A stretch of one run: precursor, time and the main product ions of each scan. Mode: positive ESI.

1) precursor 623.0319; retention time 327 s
(289.943,8); (331.953,10); (351.959,9); (393.970,22)
(413.978,13); (415.972,14); (455.987,21); (457.983,6)
(475.993,23); (477.989,39); (540.006,100); (541.010,12)
(558.017,32); (623.033,91)

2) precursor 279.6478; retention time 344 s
(97.968,6); (104.108,8); (125.000,16); (143.010,6)
(149.015,6); (167.023,6); (181.027,40); (184.075,100)
(185.080,13); (190.966,11); (216.977,17); (228.981,22)
(240.100,63); (241.102,10)

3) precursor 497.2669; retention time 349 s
(95.087,6); (176.996,5); (184.075,7); (195.002,11)
(337.274,29); (377.272,10); (439.223,19); (440.228,3)
(457.233,100); (458.238,5); (459.176,3); (473.189,12)
(474.176,3); (497.271,6)

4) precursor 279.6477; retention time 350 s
(104.109,25); (136.936,8); (149.015,24); (184.074,100)
(185.075,15); (190.964,24); (198.968,15); (216.978,19)
(228.978,22); (240.098,19); (244.028,14); (246.988,8)
(254.993,15); (258.041,10)

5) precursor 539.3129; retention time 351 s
(104.110,28); (146.983,14); (151.111,4); (201.980,5)
(321.246,5); (337.278,25); (455.216,6); (483.249,100)
(484.242,11); (495.843,5); (501.082,6); (536.548,5)
(536.613,10); (537.608,5)

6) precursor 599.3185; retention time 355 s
(98.987,10); (107.081,4); (121.102,5); (139.111,4)
(155.010,17); (173.019,3); (219.214,3); (261.037,8)
(265.252,12); (339.289,100); (340.293,30); (341.292,4)

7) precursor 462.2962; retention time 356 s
(95.089,17); (105.072,8); (121.100,8); (133.109,8)
(135.119,8); (155.017,9); (166.166,7); (189.163,8)
(290.283,100); (291.285,38); (292.260,7); (292.287,7)
(308.294,73); (462.300,13)

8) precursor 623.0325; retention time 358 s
(289.942,7); (331.953,14); (351.961,9); (393.970,18)
(413.975,15); (415.972,12); (455.988,19); (457.983,6)
(475.993,22); (477.989,39); (540.006,100); (541.009,10)
(558.017,30); (623.032,94)

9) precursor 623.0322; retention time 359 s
(289.944,6); (331.955,13); (351.959,7); (393.971,22)
(413.976,14); (415.971,14); (455.987,20); (457.985,6)
(475.994,20); (477.988,39); (540.007,92); (541.008,11)
(558.018,30); (623.033,100)

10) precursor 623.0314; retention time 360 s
(289.942,7); (331.954,12); (351.960,7); (393.970,26)
(413.978,14); (415.973,16); (455.986,18); (457.985,7)
(475.993,22); (477.989,39); (540.005,100); (541.007,11)
(558.018,37); (623.032,98)

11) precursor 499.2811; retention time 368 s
(184.073,5); (195.003,7); (339.287,24); (361.268,4)
(371.219,4); (379.275,4); (441.240,16); (459.248,100)
(460.260,5); (475.219,7); (497.283,8)

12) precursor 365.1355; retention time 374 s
(164.080,5); (184.073,9); (186.078,5); (197.070,6)
(202.109,11); (207.022,5); (208.205,18); (225.066,6)
(243.104,5); (304.219,5); (305.895,5); (311.114,6)
(360.245,5); (365.137,100)

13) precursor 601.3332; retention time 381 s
(98.987,10); (109.106,3); (155.013,13); (173.022,13)
(184.074,3); (261.031,3); (267.273,4); (285.281,5)
(335.064,4); (341.304,100); (342.307,27); (343.315,6)
(464.427,3); (485.265,3)

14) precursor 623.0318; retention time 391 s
(289.942,6); (331.952,10); (351.959,7); (393.970,21)
(413.976,16); (415.975,12); (455.987,21); (457.982,6)
(475.993,24); (477.989,40); (540.006,100); (541.012,9)
(558.018,30); (623.031,95)

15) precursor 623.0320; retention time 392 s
(329.959,5); (331.953,10); (351.959,6); (353.954,6)
(393.970,17); (413.977,12); (415.973,13); (455.987,17)
(475.995,19); (477.989,35); (540.006,89); (541.009,10)
(558.017,28); (623.032,100)

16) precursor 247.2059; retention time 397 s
(107.051,100); (108.053,10); (121.067,7); (124.087,5)
(135.081,44); (136.084,7); (148.089,3); (163.113,38)

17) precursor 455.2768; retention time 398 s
(157.009,6); (164.939,6); (171.082,5); (228.123,5)
(230.082,5); (261.096,5); (269.203,5); (297.086,6)
(412.362,5); (434.339,5); (434.371,6); (435.345,5)
(453.287,6); (455.276,100)

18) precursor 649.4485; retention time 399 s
(107.086,6); (134.103,4); (184.073,18); (226.142,13)
(227.147,6); (244.152,44); (245.106,5); (245.152,9)
(308.293,5); (339.286,10); (340.288,7); (508.396,16)
(512.307,10); (649.448,100)

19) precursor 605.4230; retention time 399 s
(184.074,2); (185.077,1); (255.083,2); (261.033,1)
(295.274,2); (302.223,2); (335.140,1); (353.256,1)
(417.265,2); (451.258,1); (512.322,2); (513.300,2)
(603.352,2); (605.422,100)

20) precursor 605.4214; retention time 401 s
(123.121,7); (127.114,8); (128.067,6); (184.070,10)
(220.102,5); (256.084,8); (267.997,6); (305.246,6)
(325.194,5); (413.186,6); (481.253,7); (506.280,10)
(528.259,5); (605.422,100)

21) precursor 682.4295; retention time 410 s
(137.094,9); (180.139,74); (181.143,23); (184.072,9)
(198.149,16); (278.113,47); (296.125,25); (334.144,20)
(339.290,29); (352.152,100); (353.161,8); (507.399,19)
(616.394,50); (617.404,31)

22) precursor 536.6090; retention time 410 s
(102.097,4); (104.103,3); (131.087,3); (184.074,21)
(226.224,3); (241.179,3); (283.264,9); (284.332,13)
(290.215,4); (291.202,3); (339.191,3); (340.321,18)
(534.588,4); (536.611,100)

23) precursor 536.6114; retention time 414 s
(173.135,2); (179.085,2); (184.076,6); (189.053,2)
(235.130,2); (276.988,2); (284.332,8); (286.258,2)
(297.182,2); (340.333,2); (446.446,2); (533.307,4)
(534.584,4); (536.614,100)

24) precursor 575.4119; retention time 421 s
(147.040,3); (200.146,3); (203.107,3); (245.041,3)
(247.031,5); (262.178,4); (292.248,3); (298.348,3)
(363.167,4); (519.254,16); (520.256,5); (575.415,100)

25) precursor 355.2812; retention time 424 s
(184.074,3); (296.328,4); (338.377,100); (339.379,22)
(355.281,90)

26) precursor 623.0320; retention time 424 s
(289.944,6); (331.953,13); (351.961,9); (393.971,24)
(413.977,15); (415.972,15); (455.988,19); (457.983,8)
(475.994,24); (477.989,38); (540.006,100); (541.010,12)
(558.016,33); (623.032,92)

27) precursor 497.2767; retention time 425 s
(184.075,5); (186.239,4); (235.042,5); (241.272,4)
(266.259,4); (269.156,3); (365.174,4); (385.163,11)
(441.214,52); (442.226,10); (443.222,4); (494.256,3)
(494.545,3); (497.276,100)

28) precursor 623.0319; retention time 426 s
(331.953,9); (351.961,8); (373.964,5); (393.971,22)
(413.976,14); (415.974,12); (455.987,18); (457.986,5)
(475.992,20); (477.988,38); (540.007,100); (541.009,9)
(558.017,32); (623.032,90)

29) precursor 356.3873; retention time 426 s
(100.114,7); (184.073,3); (296.330,5); (338.376,100)
(339.382,24); (354.367,4); (354.406,4); (356.390,23)

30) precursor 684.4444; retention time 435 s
(180.138,92); (181.150,13); (184.075,19); (198.150,11)
(278.115,49); (296.121,37); (334.138,25); (341.304,30)
(352.152,100); (353.152,20); (509.414,27); (618.412,58)
(619.412,32); (620.434,12)

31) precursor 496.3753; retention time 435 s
(98.986,29); (109.106,6); (150.061,5); (155.012,23)
(173.019,5); (202.105,5); (205.133,4); (268.303,4)
(322.346,100); (323.348,25); (324.351,7); (340.358,23)
(453.334,10); (494.567,16)

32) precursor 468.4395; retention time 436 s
(102.093,16); (123.120,3); (184.169,3); (311.293,47)
(312.299,20); (328.323,6); (329.330,3); (368.351,100)
(369.357,24); (466.526,3); (468.440,23)

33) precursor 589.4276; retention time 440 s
(139.034,3); (152.007,3); (177.014,3); (184.074,11)
(199.074,3); (209.105,4); (217.064,3); (286.042,3)
(305.225,4); (339.217,3); (368.339,3); (411.357,4)
(568.392,3); (589.433,100)

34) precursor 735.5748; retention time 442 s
(125.001,4); (184.075,64); (185.076,13); (379.280,100)
(380.287,24)

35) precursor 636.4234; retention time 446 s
(109.103,39); (137.097,8); (155.109,9); (173.117,22)
(198.148,14); (229.144,13); (342.300,6); (493.381,7)
(495.401,100); (496.411,32); (497.400,6); (498.418,6)
(633.452,8); (634.692,11)

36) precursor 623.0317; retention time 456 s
(289.943,7); (331.952,11); (351.959,8); (393.971,24)
(413.978,16); (415.972,15); (455.987,20); (475.993,23)
(477.990,42); (481.425,10); (540.006,100); (541.011,11)
(558.017,33); (623.031,85)

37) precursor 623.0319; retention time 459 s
(289.944,6); (331.952,12); (351.959,8); (393.970,24)
(413.977,15); (415.972,12); (455.985,19); (457.984,7)
(475.994,25); (477.989,37); (540.006,100); (541.012,14)
(558.017,35); (623.033,91)

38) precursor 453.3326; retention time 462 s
(100.075,34); (107.055,47); (116.072,33); (150.065,100)
(154.127,29); (189.016,33); (198.976,36); (226.171,37)
(282.210,34); (284.327,33); (318.181,37); (344.251,29)
(451.339,29); (453.328,100)

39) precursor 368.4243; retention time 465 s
(109.105,1); (154.117,1); (161.020,1); (175.979,1)
(184.076,6); (200.238,12); (208.204,5); (210.996,1)
(257.309,2); (323.331,1); (341.359,3); (352.388,1)
(366.405,3); (368.424,100)

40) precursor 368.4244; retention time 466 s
(109.104,2); (121.102,2); (124.126,1); (184.074,8)
(194.153,2); (200.238,14); (201.241,3); (208.206,9)
(213.228,1); (236.241,2); (311.148,2); (365.392,2)
(366.408,3); (368.424,100)

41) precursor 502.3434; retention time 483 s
(289.102,4); (345.161,42); (401.222,100); (402.186,3)
(402.227,21); (457.287,15); (458.284,4)

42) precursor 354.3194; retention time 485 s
(109.039,6); (113.076,5); (118.077,6); (121.100,5)
(125.000,22); (184.074,100); (185.077,8); (208.171,8)
(208.206,77); (209.209,8); (294.310,5); (312.334,7)
(337.332,5); (352.389,37)

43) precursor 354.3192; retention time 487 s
(95.091,5); (110.096,5); (111.119,5); (125.000,22)
(137.134,5); (149.098,8); (184.072,84); (185.077,7)
(208.205,100); (209.209,11); (229.118,6); (230.138,10)
(338.384,5); (352.389,52)

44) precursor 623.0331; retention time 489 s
(289.944,8); (331.953,12); (351.960,12); (393.971,23)
(413.977,16); (415.973,15); (455.985,21); (475.994,27)
(477.989,40); (540.005,100); (541.011,12); (558.016,34)
(620.703,12); (623.032,87)

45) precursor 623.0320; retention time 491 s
(331.952,9); (351.957,10); (393.969,19); (413.975,12)
(415.971,14); (455.986,22); (457.983,7); (475.993,24)
(477.991,37); (540.005,100); (541.006,15); (558.017,35)
(620.703,12); (623.032,98)

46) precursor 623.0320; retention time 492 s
(289.940,9); (331.954,10); (351.962,12); (393.970,19)
(413.977,16); (415.973,16); (455.988,14); (475.992,21)
(477.988,32); (540.006,97); (541.009,13); (558.017,33)
(620.708,11); (623.032,100)

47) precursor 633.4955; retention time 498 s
(121.102,7); (163.149,5); (180.175,98); (181.177,14)
(204.086,6); (208.206,31); (312.329,6); (336.325,35)
(337.328,8); (474.465,100); (475.470,32); (476.477,8)
(492.475,75); (493.479,26)

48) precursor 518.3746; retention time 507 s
(249.068,8); (305.130,30); (306.134,5); (361.192,100)
(362.196,22); (417.254,37); (418.258,9); (473.316,12)
(474.320,4)

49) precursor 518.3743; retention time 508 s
(249.067,12); (305.130,29); (306.135,8); (361.193,100)
(362.195,20); (417.255,36); (418.259,11); (473.316,10)
(474.319,3)

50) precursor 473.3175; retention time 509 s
(135.120,3); (149.131,5); (249.070,33); (250.069,8)
(305.131,64); (306.135,15); (361.190,100); (362.196,25)
(363.192,3); (417.250,15); (419.313,3); (471.371,5)

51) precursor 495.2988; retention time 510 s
(131.091,8); (153.130,8); (201.137,8); (240.267,9)
(242.276,11); (253.034,8); (254.285,8); (268.300,16)
(270.316,9); (296.330,15); (366.362,8); (408.476,8)
(492.568,8); (495.298,100)

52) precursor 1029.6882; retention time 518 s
(135.114,22); (475.258,21); (487.268,26); (572.371,19)
(629.358,22); (643.369,19); (739.464,19); (755.474,21)
(853.503,31); (901.551,20); (941.595,100); (942.582,47)
(943.595,30); (1029.695,78)

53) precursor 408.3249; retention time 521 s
(157.095,5); (170.106,4); (175.110,4); (188.111,8)
(200.228,4); (268.194,3); (282.318,9); (335.185,4)
(350.287,15); (366.312,7); (390.310,7); (392.428,4)
(394.432,3); (408.325,100)

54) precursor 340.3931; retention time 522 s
(109.096,1); (125.006,1); (142.121,1); (184.075,6)
(208.207,2); (320.333,1); (338.340,28); (340.393,100)

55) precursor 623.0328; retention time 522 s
(331.954,10); (351.960,8); (353.958,6); (393.971,22)
(413.976,15); (415.971,12); (455.987,17); (475.993,21)
(477.990,37); (540.006,92); (541.009,12); (558.016,34)
(620.705,26); (623.032,100)

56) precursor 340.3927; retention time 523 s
(97.094,1); (99.080,1); (109.102,1); (121.104,1)
(180.176,2); (184.073,5); (185.074,1); (208.205,1)
(209.212,1); (284.295,1); (297.339,1); (320.330,1)
(338.340,18); (340.393,100)

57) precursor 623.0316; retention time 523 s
(331.953,10); (351.957,9); (393.970,18); (413.974,12)
(415.969,12); (455.987,14); (457.983,6); (475.994,19)
(477.987,35); (540.005,91); (541.010,13); (558.017,31)
(620.707,25); (623.032,100)

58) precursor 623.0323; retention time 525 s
(289.942,6); (331.953,10); (351.960,7); (393.969,22)
(413.976,14); (415.972,14); (455.987,20); (475.994,22)
(477.990,36); (540.004,99); (541.002,10); (558.016,30)
(620.706,28); (623.030,100)

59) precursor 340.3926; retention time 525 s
(95.081,1); (97.068,1); (99.118,1); (114.096,1)
(140.121,1); (180.175,5); (184.074,9); (208.208,3)
(278.284,1); (284.294,1); (298.311,2); (338.338,18)
(338.388,1); (340.393,100)

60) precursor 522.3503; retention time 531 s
(254.282,19); (268.297,100); (270.319,31); (296.329,43)
(297.337,17); (309.107,52); (310.108,17); (365.172,42)
(366.174,20); (461.354,15); (495.831,17); (506.573,22)
(519.480,16); (520.572,60)

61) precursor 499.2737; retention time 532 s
(97.066,7); (123.008,6); (147.122,7); (171.012,8)
(171.137,5); (184.884,5); (206.189,8); (219.174,25)
(240.271,5); (291.119,6); (300.328,5); (309.169,5)
(496.554,6); (499.274,100)

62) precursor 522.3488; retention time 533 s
(212.233,13); (267.268,15); (268.301,52); (270.314,35)
(282.315,15); (296.332,27); (297.337,13); (354.403,18)
(366.166,13); (506.552,19); (519.365,34); (520.328,12)
(520.370,35); (520.578,100)

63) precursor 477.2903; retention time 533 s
(177.009,12); (192.179,7); (193.187,6); (228.264,9)
(253.043,100); (254.044,8); (256.302,12); (271.057,8)
(307.113,9); (309.105,36); (310.106,10); (327.109,5)
(365.162,15); (475.397,6)

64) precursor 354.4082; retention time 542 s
(102.091,2); (116.110,2); (352.349,1); (354.408,100)

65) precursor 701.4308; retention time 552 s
(119.075,1); (129.054,1); (133.099,1); (184.070,3)
(185.080,2); (231.207,1); (515.449,1); (522.498,1)
(527.372,1); (603.546,1); (613.600,1); (669.367,1)
(699.560,1); (701.431,100)

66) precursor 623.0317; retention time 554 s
(269.935,8); (331.953,12); (351.960,9); (393.970,24)
(413.976,13); (415.973,18); (455.989,22); (475.993,22)
(477.990,40); (540.006,95); (541.007,10); (558.018,31)
(620.707,65); (623.032,100)

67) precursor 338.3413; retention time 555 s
(109.103,3); (124.090,2); (129.071,2); (135.111,3)
(138.143,2); (144.136,2); (158.085,3); (172.084,2)
(182.197,3); (224.127,2); (282.283,2); (320.335,6)
(336.278,2); (338.339,100)

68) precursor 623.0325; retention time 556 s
(300.324,9); (331.952,14); (351.958,8); (393.968,21)
(413.977,16); (415.972,12); (455.986,21); (475.990,20)
(477.989,34); (540.006,100); (541.009,11); (558.017,34)
(620.705,57); (623.031,96)

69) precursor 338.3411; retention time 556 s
(96.084,3); (126.132,3); (147.051,3); (154.157,2)
(163.034,3); (184.073,4); (252.278,3); (257.267,4)
(270.275,5); (274.151,2); (320.150,3); (320.326,6)
(322.349,4); (338.340,100)

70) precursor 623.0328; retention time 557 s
(300.327,8); (331.954,13); (351.961,8); (393.970,20)
(413.974,14); (415.971,12); (455.985,20); (475.994,25)
(477.985,41); (540.007,100); (541.006,12); (558.013,30)
(620.707,62); (623.030,99)

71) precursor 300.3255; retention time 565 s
(142.159,7); (151.031,7); (170.179,7); (172.203,8)
(184.207,5); (198.224,7); (216.232,7); (240.266,6)
(254.283,100); (255.292,17); (281.300,5); (282.310,7)
(298.347,21); (300.324,52)

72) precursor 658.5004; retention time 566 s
(133.107,5); (206.191,16); (207.195,4); (416.243,5)
(432.231,20); (433.233,5); (434.257,12); (500.358,5)
(544.364,17); (545.356,7); (546.375,35); (547.383,9)
(656.485,45); (658.500,100)

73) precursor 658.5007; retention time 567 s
(178.171,3); (197.133,3); (206.189,15); (320.119,3)
(322.115,4); (416.223,3); (417.368,3); (434.244,8)
(435.249,9); (545.347,3); (546.380,30); (547.378,15)
(656.493,9); (658.502,100)

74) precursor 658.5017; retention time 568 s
(182.088,3); (206.187,4); (207.195,5); (225.056,3)
(265.279,3); (415.221,3); (424.212,3); (434.254,9)
(546.373,23); (547.363,6); (555.278,3); (598.302,3)
(614.453,4); (658.505,100)

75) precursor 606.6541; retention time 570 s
(267.269,8); (268.271,4); (282.280,3); (282.314,4)
(296.328,12); (323.331,5); (326.379,5); (352.394,10)
(353.399,5); (356.379,3); (394.432,3); (590.637,6)
(604.639,5); (606.656,100)

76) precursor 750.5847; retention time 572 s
(111.124,2); (150.133,2); (184.075,4); (185.085,2)
(203.048,3); (228.072,2); (233.100,2); (389.190,2)
(606.543,2); (617.423,2); (703.390,2); (747.503,2)
(748.530,3); (750.581,100)

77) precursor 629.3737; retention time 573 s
(123.117,1); (159.089,1); (175.127,1); (177.082,1)
(214.219,1); (266.998,1); (356.078,1); (418.365,1)
(497.219,1); (553.308,1); (585.524,1); (592.411,1)
(627.539,1); (629.373,100)

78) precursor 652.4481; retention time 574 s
(327.080,8); (383.132,8); (439.199,35); (440.209,11)
(495.265,100); (496.267,21); (551.327,44); (552.331,10)
(553.338,5); (607.389,18); (608.396,8); (648.740,12)
(649.739,20); (650.742,10)

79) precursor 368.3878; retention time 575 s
(101.081,10); (110.096,6); (121.103,9); (142.157,6)
(191.183,6); (216.231,6); (234.232,8); (240.268,6)
(256.260,9); (270.286,9); (300.322,8); (326.373,7)
(366.377,19); (368.392,100)

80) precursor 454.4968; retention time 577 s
(282.314,6); (300.325,100); (301.329,23); (338.378,4)
(452.518,18)

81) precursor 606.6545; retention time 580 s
(282.313,6); (284.334,3); (296.328,14); (323.331,8)
(328.363,4); (340.400,3); (352.395,9); (419.251,3)
(586.599,3); (590.618,3); (590.648,5); (591.625,4)
(604.665,4); (606.652,100)

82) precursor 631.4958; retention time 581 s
(362.188,5); (418.250,24); (419.252,4); (474.312,100)
(475.316,31); (476.320,4); (530.375,69); (531.378,21)
(532.383,4); (586.436,31); (587.440,14); (588.444,4)

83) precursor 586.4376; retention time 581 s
(362.187,20); (363.189,6); (418.250,50); (419.253,13)
(474.312,100); (475.314,32); (530.376,26); (531.379,7)
(586.435,6)

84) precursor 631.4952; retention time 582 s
(147.071,6); (342.216,7); (362.191,11); (418.247,36)
(419.252,14); (474.210,6); (474.315,100); (475.316,33)
(476.328,8); (530.374,66); (531.377,45); (586.441,40)
(587.444,19); (629.538,6)

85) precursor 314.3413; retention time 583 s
(156.181,5); (170.189,9); (184.212,6); (212.239,5)
(226.255,15); (228.269,4); (244.261,12); (254.286,7)
(268.300,9); (269.300,4); (282.314,100); (283.320,28)
(284.311,6); (314.346,25)

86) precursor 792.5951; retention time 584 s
(136.039,2); (167.054,2); (184.074,2); (185.078,2)
(195.093,2); (299.068,2); (314.351,2); (421.266,2)
(515.409,2); (649.517,2); (731.476,2); (790.478,2)
(790.542,2); (792.596,100)

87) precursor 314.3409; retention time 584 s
(142.160,3); (156.178,6); (170.189,4); (198.223,3)
(212.237,3); (226.254,17); (240.269,5); (244.262,5)
(254.287,6); (268.299,8); (282.316,100); (283.320,34)
(284.324,4); (314.340,11)

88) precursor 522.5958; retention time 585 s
(267.274,1); (268.294,3); (270.279,1); (270.314,5)
(282.314,4); (284.289,1); (284.315,2); (296.330,3)
(298.333,1); (354.369,1); (506.538,2); (519.248,1)
(520.587,3); (522.593,100)

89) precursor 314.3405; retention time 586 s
(184.206,3); (198.217,3); (212.236,5); (226.253,15)
(240.266,3); (244.262,5); (254.286,5); (268.299,4)
(282.314,100); (283.317,20); (314.340,11)

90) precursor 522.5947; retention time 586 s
(239.234,2); (242.286,2); (267.265,2); (268.301,5)
(270.314,6); (272.291,1); (282.310,2); (283.319,1)
(284.327,2); (296.330,1); (478.410,1); (507.558,1)
(520.589,3); (522.594,100)

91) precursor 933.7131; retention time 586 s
(335.213,26); (485.357,32); (569.384,17); (635.455,20)
(653.471,26); (680.498,15); (763.582,12); (764.593,21)
(793.596,25); (845.627,100); (846.628,30); (915.705,32)
(916.704,33); (933.712,52)

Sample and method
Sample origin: Trachymyrmex septentrionalis
Mass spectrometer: maXis
Extract: dichloromethane-methanol 2:1
Material: ants
Method: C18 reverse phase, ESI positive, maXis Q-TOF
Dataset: 3D Trachymyrmex septentrionalis fungus garden colonized with JKS1884 - deconstruction
